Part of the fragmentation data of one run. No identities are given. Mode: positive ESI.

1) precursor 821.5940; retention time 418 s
"m/z","Intensität"
"243.083","14"
"267.083","18"
"285.095","21"
"505.326","11"
"523.338","38"
"524.344","12"
"541.347","34"
"547.336","12"
"565.342","15"
"760.488","15"
"760.609","12"
"761.490","14"
"803.580","40"
"804.584","24"
"805.589","10"
"818.691","13"
"819.697","11"
"821.592","100"

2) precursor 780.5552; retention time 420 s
"m/z","Intensität"
"146.958","32"
"184.054","100"
"185.055","5"
"207.980","10"
"575.499","26"
"576.512","10"
"597.487","35"
"598.488","12"
"599.500","9"
"695.523","39"
"696.527","17"
"708.544","5"
"721.480","27"
"722.484","12"
"723.490","5"
"759.597","12"
"760.601","5"
"780.553","31"

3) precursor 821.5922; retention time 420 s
"m/z","Intensität"
"243.082","13"
"267.083","20"
"285.096","22"
"303.110","10"
"500.389","10"
"523.335","39"
"524.337","12"
"541.347","32"
"542.349","15"
"547.332","11"
"565.344","15"
"760.490","22"
"761.492","10"
"803.582","44"
"804.579","24"
"818.683","12"
"819.696","11"
"821.592","100"

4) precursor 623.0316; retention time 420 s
"m/z","Intensität"
"331.945","9"
"351.950","7"
"393.964","14"
"413.969","11"
"415.967","8"
"416.955","4"
"455.982","17"
"475.990","12"
"477.987","31"
"540.002","87"
"541.003","5"
"558.017","27"
"623.033","100"

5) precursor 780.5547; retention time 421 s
"m/z","Intensität"
"86.067","5"
"146.959","31"
"184.054","100"
"185.058","5"
"207.981","10"
"575.504","18"
"576.508","9"
"597.485","23"
"598.486","11"
"599.494","5"
"695.524","35"
"696.525","14"
"708.554","6"
"721.481","22"
"722.486","9"
"758.596","5"
"759.600","17"
"780.554","28"

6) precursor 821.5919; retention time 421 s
"m/z","Intensität"
"239.086","9"
"243.081","11"
"267.084","24"
"285.095","18"
"303.108","12"
"498.380","8"
"523.334","38"
"541.347","27"
"542.353","8"
"547.336","9"
"565.348","17"
"575.501","11"
"760.490","26"
"760.609","13"
"803.580","39"
"804.581","18"
"818.689","17"
"821.593","100"

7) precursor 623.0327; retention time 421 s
"m/z","Intensität"
"289.931","6"
"331.943","11"
"393.963","18"
"395.957","4"
"413.972","11"
"415.969","12"
"455.983","17"
"457.981","6"
"475.988","15"
"477.988","26"
"540.003","82"
"541.003","8"
"558.015","29"
"559.018","4"
"621.431","5"
"623.031","100"

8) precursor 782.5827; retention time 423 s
"m/z","Intensität"
"146.959","14"
"184.054","100"
"185.057","7"
"207.980","16"
"575.502","9"
"597.483","12"
"598.489","6"
"599.500","4"
"695.526","14"
"696.525","7"
"721.481","10"
"722.481","4"
"780.556","14"
"782.587","15"

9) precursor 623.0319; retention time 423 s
"m/z","Intensität"
"289.128","5"
"331.944","10"
"351.951","8"
"393.962","15"
"395.957","7"
"413.971","9"
"415.966","13"
"455.984","20"
"457.982","8"
"475.989","21"
"477.985","26"
"478.983","5"
"494.008","5"
"540.003","88"
"541.010","9"
"558.016","35"
"621.505","17"
"623.032","100"

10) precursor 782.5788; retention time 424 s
"m/z","Intensität"
"146.959","8"
"184.054","100"
"185.057","5"
"207.981","16"
"575.503","6"
"597.484","7"
"598.491","3"
"695.524","8"
"696.529","4"
"721.478","4"
"780.555","6"
"782.583","10"

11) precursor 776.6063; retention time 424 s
"m/z","Intensität"
"146.959","17"
"184.054","62"
"207.980","11"
"236.134","7"
"496.361","27"
"497.360","9"
"498.374","18"
"499.378","5"
"575.500","27"
"576.508","6"
"597.484","18"
"695.523","9"
"721.482","15"
"758.596","100"
"759.597","51"
"760.604","21"
"774.621","10"
"776.612","7"

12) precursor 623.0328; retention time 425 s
"m/z","Intensität"
"331.946","6"
"333.942","5"
"351.951","6"
"393.962","17"
"413.972","14"
"415.968","9"
"455.984","13"
"457.985","6"
"475.991","19"
"477.984","32"
"478.985","5"
"540.004","77"
"541.006","9"
"558.015","31"
"620.493","7"
"621.455","4"
"621.499","5"
"623.031","100"

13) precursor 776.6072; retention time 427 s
"m/z","Intensität"
"146.958","8"
"184.054","63"
"207.980","6"
"236.131","6"
"276.256","12"
"496.361","19"
"497.371","5"
"498.375","11"
"499.381","6"
"530.491","5"
"575.501","6"
"597.487","8"
"695.522","7"
"721.477","5"
"758.596","100"
"759.601","49"
"760.602","14"
"776.607","4"

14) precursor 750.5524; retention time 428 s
"m/z","Intensität"
"496.321","1"
"750.552","100"

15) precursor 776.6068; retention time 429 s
"m/z","Intensität"
"146.959","8"
"184.054","100"
"207.981","8"
"236.135","4"
"496.360","10"
"497.362","4"
"498.375","9"
"499.379","4"
"575.502","7"
"597.486","9"
"695.521","3"
"721.479","5"
"758.597","45"
"759.600","27"
"760.602","7"
"774.629","5"

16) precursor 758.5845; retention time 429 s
"m/z","Intensität"
"184.054","100"
"185.057","6"
"236.134","5"
"480.365","4"
"498.376","25"
"499.378","7"
"575.502","43"
"576.506","16"
"599.503","6"
"671.523","32"
"672.527","15"
"673.527","4"
"684.554","6"
"758.590","26"

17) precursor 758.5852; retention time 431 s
"m/z","Intensität"
"184.054","100"
"185.057","6"
"236.133","8"
"480.366","6"
"498.376","29"
"499.380","8"
"575.501","42"
"576.505","17"
"599.501","4"
"671.523","40"
"672.527","18"
"673.528","4"
"684.555","6"
"758.591","29"

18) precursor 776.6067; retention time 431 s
"m/z","Intensität"
"146.958","5"
"184.054","100"
"207.980","6"
"236.136","3"
"496.359","4"
"498.374","4"
"575.504","5"
"597.487","6"
"695.520","4"
"721.479","4"
"758.598","23"
"759.600","12"

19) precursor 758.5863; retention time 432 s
"m/z","Intensität"
"184.054","100"
"185.057","6"
"236.134","7"
"480.364","6"
"498.377","34"
"499.380","9"
"575.502","47"
"576.506","18"
"599.502","4"
"671.524","45"
"672.527","21"
"673.531","4"
"684.558","7"
"685.560","3"
"758.592","33"

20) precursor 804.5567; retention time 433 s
"m/z","Intensität"
"86.067","10"
"146.959","100"
"164.971","6"
"184.055","6"
"465.233","7"
"575.504","7"
"599.504","29"
"600.509","14"
"601.518","6"
"621.487","95"
"622.489","42"
"623.498","14"
"717.447","19"
"718.457","7"
"745.480","69"
"746.483","28"
"747.491","13"
"804.554","96"

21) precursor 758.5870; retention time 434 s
"m/z","Intensität"
"184.054","100"
"185.058","5"
"236.134","10"
"480.365","7"
"498.377","37"
"499.380","10"
"575.503","44"
"576.507","15"
"599.503","5"
"671.524","47"
"672.528","21"
"673.529","4"
"684.556","8"
"685.558","3"
"758.592","34"

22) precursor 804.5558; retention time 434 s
"m/z","Intensität"
"86.068","8"
"146.959","99"
"164.972","5"
"184.053","6"
"465.241","5"
"599.507","31"
"600.509","19"
"601.515","6"
"621.485","96"
"622.490","45"
"623.495","18"
"624.500","5"
"717.448","23"
"718.446","8"
"745.480","77"
"746.486","33"
"747.499","17"
"804.555","100"

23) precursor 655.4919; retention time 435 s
"m/z","Intensität"
"119.059","2"
"122.070","1"
"197.058","1"
"264.258","2"
"265.239","2"
"282.266","10"
"300.280","4"
"301.203","1"
"319.215","8"
"320.216","1"
"337.264","2"
"375.242","3"
"621.603","2"
"638.609","5"
"639.609","2"
"653.333","1"
"653.474","4"
"655.492","100"

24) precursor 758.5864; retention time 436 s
"m/z","Intensität"
"184.054","100"
"185.057","6"
"236.133","9"
"263.223","3"
"313.262","3"
"480.365","8"
"498.376","45"
"499.381","12"
"575.502","46"
"576.505","18"
"599.502","6"
"671.523","48"
"672.527","22"
"673.532","5"
"684.553","8"
"685.555","3"
"758.589","34"

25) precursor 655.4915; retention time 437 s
"m/z","Intensität"
"264.255","13"
"265.238","9"
"282.264","39"
"283.268","6"
"300.278","13"
"303.230","3"
"317.199","7"
"319.217","7"
"356.347","4"
"375.243","4"
"620.594","4"
"638.605","21"
"639.605","11"
"652.481","5"
"653.292","3"
"653.477","100"
"655.490","83"

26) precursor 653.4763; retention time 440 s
"m/z","Intensität"
"209.059","1"
"264.256","3"
"282.267","7"
"299.298","1"
"300.275","2"
"310.300","1"
"317.198","17"
"318.202","4"
"319.208","1"
"337.265","3"
"338.271","1"
"373.228","5"
"374.229","2"
"620.593","1"
"638.605","5"
"639.614","2"
"651.363","1"
"653.476","100"

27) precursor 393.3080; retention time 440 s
"m/z","Intensität"
"105.042","6"
"109.074","8"
"145.078","5"
"155.062","4"
"183.099","6"
"197.114","7"
"199.096","5"
"215.125","5"
"223.129","4"
"224.141","8"
"227.125","5"
"241.147","7"
"253.145","21"
"254.149","4"
"268.168","100"
"269.171","28"
"391.239","4"
"393.308","45"

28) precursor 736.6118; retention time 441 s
"m/z","Intensität"
"144.080","2"
"236.134","14"
"237.139","2"
"456.364","6"
"457.368","2"
"474.376","40"
"475.379","12"
"476.383","2"
"480.366","4"
"481.368","2"
"498.376","16"
"499.380","5"
"575.501","1"
"734.594","2"
"736.611","100"

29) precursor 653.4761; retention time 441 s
"m/z","Intensität"
"225.056","2"
"252.255","3"
"264.254","6"
"265.239","2"
"282.266","15"
"299.293","2"
"300.278","5"
"309.322","1"
"317.198","23"
"318.200","5"
"337.261","2"
"373.227","9"
"374.233","2"
"603.595","2"
"621.603","2"
"638.605","10"
"639.611","4"
"653.477","100"

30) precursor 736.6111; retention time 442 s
"m/z","Intensität"
"144.079","2"
"162.091","1"
"236.134","13"
"237.138","2"
"456.364","5"
"457.368","1"
"474.375","38"
"475.378","11"
"476.381","2"
"480.363","4"
"481.367","1"
"498.375","15"
"499.379","5"
"575.501","2"
"734.596","2"
"736.610","100"

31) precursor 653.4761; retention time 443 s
"m/z","Intensität"
"264.254","6"
"265.241","4"
"282.265","11"
"283.268","2"
"300.276","7"
"310.298","3"
"317.198","31"
"318.205","7"
"327.329","3"
"373.229","10"
"565.560","3"
"566.568","2"
"620.602","4"
"638.609","14"
"639.605","4"
"650.546","5"
"651.469","3"
"653.473","100"

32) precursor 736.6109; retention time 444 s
"m/z","Intensität"
"144.078","2"
"236.134","13"
"237.136","1"
"456.363","5"
"457.366","1"
"474.375","37"
"475.377","11"
"476.383","2"
"480.365","5"
"481.369","2"
"498.376","15"
"499.379","5"
"575.502","2"
"734.594","2"
"736.610","100"

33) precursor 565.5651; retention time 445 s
"m/z","Intensität"
"281.282","16"
"282.267","98"
"283.269","32"
"299.294","28"
"300.296","5"
"309.316","16"
"310.300","100"
"311.301","28"
"327.327","22"
"328.326","5"
"563.381","3"
"565.561","7"

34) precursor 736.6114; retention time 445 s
"m/z","Intensität"
"144.078","2"
"236.134","13"
"237.138","2"
"456.364","5"
"457.367","2"
"474.375","37"
"475.379","11"
"476.382","2"
"480.364","4"
"481.367","1"
"498.375","14"
"499.380","5"
"575.501","2"
"734.595","2"
"736.611","100"

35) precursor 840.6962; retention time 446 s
"m/z","Intensität"
"184.052","8"
"259.230","13"
"276.255","100"
"277.257","18"
"294.269","9"
"384.377","21"
"385.377","7"
"480.435","14"
"642.620","51"
"643.623","20"
"644.631","12"
"645.634","6"
"660.630","21"
"661.627","7"
"780.558","6"
"822.695","12"
"823.686","9"
"824.683","5"

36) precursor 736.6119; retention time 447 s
"m/z","Intensität"
"144.079","2"
"236.134","13"
"237.138","2"
"456.365","6"
"457.368","2"
"474.376","38"
"475.379","12"
"476.384","2"
"480.364","5"
"481.370","1"
"498.376","16"
"499.380","5"
"575.502","3"
"576.507","1"
"734.594","3"
"736.611","100"

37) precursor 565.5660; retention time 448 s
"m/z","Intensität"
"162.033","3"
"281.281","24"
"282.267","91"
"283.270","24"
"284.275","3"
"299.293","24"
"300.299","4"
"309.313","17"
"310.300","100"
"311.303","21"
"327.325","20"
"328.330","4"
"375.243","5"
"563.366","6"
"563.416","3"
"565.564","9"

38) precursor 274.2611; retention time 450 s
"m/z","Intensität"
"88.045","3"
"100.046","3"
"102.063","3"
"105.044","4"
"106.060","5"
"149.051","3"
"191.067","4"
"218.091","4"
"230.229","5"
"254.237","5"
"256.251","10"
"274.262","100"

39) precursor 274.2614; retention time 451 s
"m/z","Intensität"
"91.025","7"
"100.048","4"
"102.067","4"
"105.050","4"
"106.059","9"
"151.115","4"
"218.094","12"
"230.123","8"
"230.235","6"
"254.236","5"
"256.250","16"
"257.252","5"
"260.189","5"
"274.261","100"

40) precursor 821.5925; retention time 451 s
"m/z","Intensität"
"243.083","18"
"267.084","18"
"285.096","21"
"303.105","8"
"523.338","31"
"524.341","10"
"541.346","31"
"547.336","9"
"565.346","10"
"575.498","8"
"576.502","7"
"760.610","10"
"803.581","49"
"804.587","29"
"805.592","13"
"818.692","14"
"819.697","10"
"821.592","100"

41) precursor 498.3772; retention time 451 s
"m/z","Intensität"
"105.044","4"
"131.047","3"
"236.133","100"
"237.135","13"
"253.128","3"
"480.370","14"
"481.370","4"
"498.375","54"

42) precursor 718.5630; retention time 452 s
"m/z","Intensität"
"120.940","10"
"158.059","17"
"176.071","9"
"194.084","30"
"263.222","10"
"364.277","57"
"365.277","16"
"437.199","11"
"456.326","39"
"457.331","14"
"461.200","23"
"575.502","100"
"576.506","43"
"599.502","23"
"600.505","14"
"601.519","15"
"621.485","29"
"718.560","27"

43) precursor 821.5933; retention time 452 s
"m/z","Intensität"
"239.087","9"
"243.084","13"
"267.085","28"
"285.098","23"
"303.107","13"
"523.336","44"
"524.339","14"
"541.345","25"
"547.332","11"
"565.346","14"
"566.353","10"
"760.607","8"
"803.583","45"
"804.588","21"
"805.585","9"
"818.692","8"
"819.692","8"
"821.595","100"

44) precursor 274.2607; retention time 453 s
"m/z","Intensität"
"70.034","5"
"88.048","14"
"102.061","5"
"105.043","6"
"106.060","12"
"117.044","5"
"193.080","4"
"230.125","7"
"254.235","4"
"256.251","23"
"257.251","5"
"274.261","100"

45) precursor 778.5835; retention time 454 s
"m/z","Intensität"
"184.054","100"
"185.057","4"
"207.980","7"
"695.521","8"
"778.584","88"

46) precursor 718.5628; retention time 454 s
"m/z","Intensität"
"158.060","27"
"194.083","34"
"364.277","71"
"365.282","18"
"437.199","21"
"438.315","16"
"456.328","58"
"457.331","20"
"460.367","15"
"461.197","36"
"575.503","100"
"576.506","37"
"599.503","31"
"600.503","17"
"601.517","21"
"621.488","30"
"623.503","17"
"718.564","37"

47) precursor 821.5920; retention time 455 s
"m/z","Intensität"
"239.086","12"
"243.083","18"
"267.085","18"
"285.095","26"
"505.320","7"
"523.335","38"
"524.339","12"
"541.346","29"
"547.339","15"
"548.348","7"
"565.348","18"
"566.352","6"
"758.597","7"
"760.611","8"
"803.585","42"
"804.583","23"
"818.685","9"
"821.593","100"

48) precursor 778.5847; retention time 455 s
"m/z","Intensität"
"146.960","3"
"184.054","100"
"207.981","6"
"695.527","9"
"739.427","3"
"778.585","27"

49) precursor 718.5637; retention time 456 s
"m/z","Intensität"
"158.060","33"
"194.083","41"
"337.266","15"
"364.276","78"
"365.281","22"
"437.202","16"
"456.326","75"
"457.331","20"
"460.359","15"
"461.201","38"
"575.500","100"
"576.507","44"
"599.504","25"
"600.505","18"
"601.520","25"
"621.484","36"
"623.503","22"
"718.564","41"

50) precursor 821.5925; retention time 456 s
"m/z","Intensität"
"239.089","9"
"243.084","20"
"267.087","24"
"285.095","20"
"303.107","8"
"505.323","9"
"523.334","44"
"541.349","26"
"542.350","10"
"547.337","20"
"565.352","17"
"758.592","8"
"760.607","8"
"785.571","9"
"803.585","48"
"804.581","27"
"805.589","9"
"821.593","100"

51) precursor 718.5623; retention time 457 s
"m/z","Intensität"
"158.060","37"
"194.084","54"
"337.265","25"
"364.276","99"
"365.280","23"
"437.197","25"
"438.316","19"
"456.327","80"
"457.333","26"
"461.200","44"
"575.503","100"
"576.508","38"
"599.502","29"
"600.504","17"
"601.513","24"
"621.485","30"
"623.498","21"
"718.565","44"

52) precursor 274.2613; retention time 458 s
"m/z","Intensität"
"88.045","5"
"91.026","5"
"105.043","9"
"106.059","11"
"191.065","4"
"230.124","4"
"256.248","27"
"274.260","100"

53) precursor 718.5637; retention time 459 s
"m/z","Intensität"
"158.061","33"
"176.072","17"
"194.083","51"
"364.277","100"
"365.279","25"
"437.198","22"
"438.313","17"
"456.327","74"
"457.329","25"
"461.201","56"
"497.275","40"
"575.501","87"
"576.505","34"
"599.503","21"
"600.506","18"
"601.518","26"
"621.485","26"
"718.560","41"

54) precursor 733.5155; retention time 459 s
"m/z","Intensität"
"144.079","4"
"236.134","34"
"456.364","13"
"472.358","4"
"474.375","100"
"475.379","16"
"480.364","11"
"498.376","38"
"499.380","8"
"575.502","20"
"576.505","7"
"643.491","4"

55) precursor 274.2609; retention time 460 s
"m/z","Intensität"
"88.045","11"
"102.064","7"
"105.045","3"
"106.059","9"
"117.046","3"
"178.056","3"
"179.067","5"
"230.121","4"
"230.231","7"
"233.119","5"
"254.232","4"
"256.249","20"
"257.258","4"
"274.261","100"

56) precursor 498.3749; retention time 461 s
"m/z","Intensität"
"144.078","8"
"223.081","4"
"235.082","3"
"236.134","100"
"237.099","3"
"237.136","15"
"255.102","3"
"365.101","3"
"480.369","14"
"481.368","9"
"498.375","72"

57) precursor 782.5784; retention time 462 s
"m/z","Intensität"
"184.054","100"
"185.057","6"
"207.980","8"
"695.524","12"
"696.526","6"
"782.582","13"

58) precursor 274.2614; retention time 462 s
"m/z","Intensität"
"70.032","8"
"88.047","9"
"105.042","6"
"106.062","9"
"177.079","3"
"179.065","4"
"191.067","4"
"204.078","4"
"218.095","4"
"232.102","3"
"233.115","4"
"254.233","7"
"256.250","22"
"272.134","5"
"274.262","100"

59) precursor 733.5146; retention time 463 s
"m/z","Intensität"
"144.079","5"
"236.134","28"
"456.363","13"
"470.346","4"
"472.356","3"
"474.375","100"
"475.379","16"
"480.364","11"
"498.375","39"
"499.378","7"
"575.502","20"
"576.507","9"
"643.495","3"

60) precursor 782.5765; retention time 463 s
"m/z","Intensität"
"184.054","100"
"185.057","7"
"207.980","7"
"695.524","12"
"696.527","7"
"782.586","12"

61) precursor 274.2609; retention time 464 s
"m/z","Intensität"
"70.035","5"
"88.046","13"
"106.059","11"
"117.044","4"
"129.046","3"
"151.086","4"
"179.070","3"
"191.071","4"
"218.092","5"
"230.231","6"
"254.235","6"
"256.249","11"
"272.133","3"
"272.244","3"
"274.261","100"

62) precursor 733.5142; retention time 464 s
"m/z","Intensität"
"144.079","5"
"162.092","3"
"236.134","30"
"456.362","14"
"470.343","3"
"472.357","4"
"474.375","100"
"475.377","20"
"480.364","12"
"498.375","42"
"499.381","8"
"575.501","21"
"576.504","9"
"643.492","3"

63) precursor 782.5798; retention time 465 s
"m/z","Intensität"
"184.054","100"
"185.057","6"
"207.980","7"
"695.525","13"
"696.527","6"
"782.582","15"

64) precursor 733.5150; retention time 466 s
"m/z","Intensität"
"144.078","4"
"236.134","29"
"237.138","3"
"456.364","17"
"457.369","3"
"470.343","4"
"472.361","4"
"474.376","100"
"475.379","21"
"480.365","12"
"498.376","38"
"499.381","8"
"575.501","22"
"576.505","9"
"643.489","4"

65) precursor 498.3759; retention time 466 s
"m/z","Intensität"
"105.043","3"
"123.015","4"
"195.083","4"
"236.134","100"
"237.094","3"
"237.136","14"
"337.264","3"
"408.416","3"
"480.367","14"
"481.366","4"
"498.376","52"

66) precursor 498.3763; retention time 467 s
"m/z","Intensität"
"123.016","5"
"144.078","5"
"162.029","5"
"179.083","4"
"197.061","4"
"236.133","100"
"237.138","10"
"239.105","3"
"255.104","3"
"437.200","4"
"480.360","14"
"481.370","9"
"498.374","49"

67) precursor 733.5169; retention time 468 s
"m/z","Intensität"
"144.077","3"
"162.090","3"
"236.134","30"
"237.136","3"
"456.365","17"
"457.368","3"
"470.346","5"
"472.363","4"
"474.375","100"
"475.378","16"
"480.365","10"
"481.370","3"
"498.376","36"
"499.382","9"
"575.504","20"
"576.508","7"
"643.497","4"
"730.566","4"

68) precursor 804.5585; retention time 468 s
"m/z","Intensität"
"86.067","19"
"132.078","27"
"146.959","100"
"263.228","8"
"461.200","9"
"465.230","7"
"575.507","17"
"599.502","29"
"600.504","14"
"621.488","74"
"622.487","36"
"623.499","9"
"717.445","26"
"718.454","13"
"745.481","47"
"746.483","31"
"747.486","10"
"804.557","79"

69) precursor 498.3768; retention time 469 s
"m/z","Intensität"
"109.078","5"
"123.016","8"
"144.079","10"
"162.094","10"
"193.065","4"
"195.081","6"
"209.063","4"
"236.134","100"
"237.136","11"
"267.108","4"
"269.121","3"
"311.131","4"
"365.099","6"
"408.412","4"
"438.227","3"
"480.367","16"
"481.365","5"
"498.375","77"

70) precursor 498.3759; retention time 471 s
"m/z","Intensität"
"101.044","3"
"123.015","6"
"144.078","6"
"162.093","4"
"181.065","5"
"197.061","4"
"236.134","100"
"237.133","13"
"238.135","4"
"365.095","4"
"480.367","10"
"482.386","5"
"498.374","63"

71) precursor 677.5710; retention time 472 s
"m/z","Intensität"
"112.085","4"
"151.037","3"
"232.187","3"
"329.285","26"
"330.287","4"
"365.096","3"
"366.100","2"
"551.317","2"
"576.505","6"
"577.505","5"
"663.456","2"
"674.502","2"
"674.612","27"
"675.352","2"
"675.425","2"
"675.514","5"
"675.616","22"
"677.571","100"

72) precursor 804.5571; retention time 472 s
"m/z","Intensität"
"86.067","15"
"132.077","25"
"146.959","100"
"164.970","9"
"502.324","9"
"575.503","16"
"599.501","21"
"600.506","9"
"621.486","84"
"622.489","42"
"623.495","22"
"717.444","38"
"718.451","14"
"745.478","55"
"746.482","36"
"747.484","9"
"765.443","9"
"804.554","98"

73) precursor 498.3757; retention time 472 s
"m/z","Intensität"
"123.015","7"
"144.081","7"
"162.029","4"
"177.069","4"
"236.134","100"
"237.138","14"
"337.265","3"
"480.369","7"
"481.369","4"
"498.374","50"

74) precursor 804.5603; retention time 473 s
"m/z","Intensität"
"86.067","8"
"132.077","38"
"146.959","95"
"164.973","8"
"575.495","9"
"576.507","8"
"599.504","27"
"600.504","15"
"621.485","100"
"622.487","38"
"623.497","18"
"717.452","31"
"718.454","16"
"745.478","59"
"746.491","26"
"747.495","11"
"766.460","9"
"804.555","96"

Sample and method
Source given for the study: Several mushrooms species
Mass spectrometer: impact HD
Extract: methanol
Material: mushroom fruiting body tissue
Setting: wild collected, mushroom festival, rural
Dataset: Mount Pisgah Mushrooms 2019 Samples
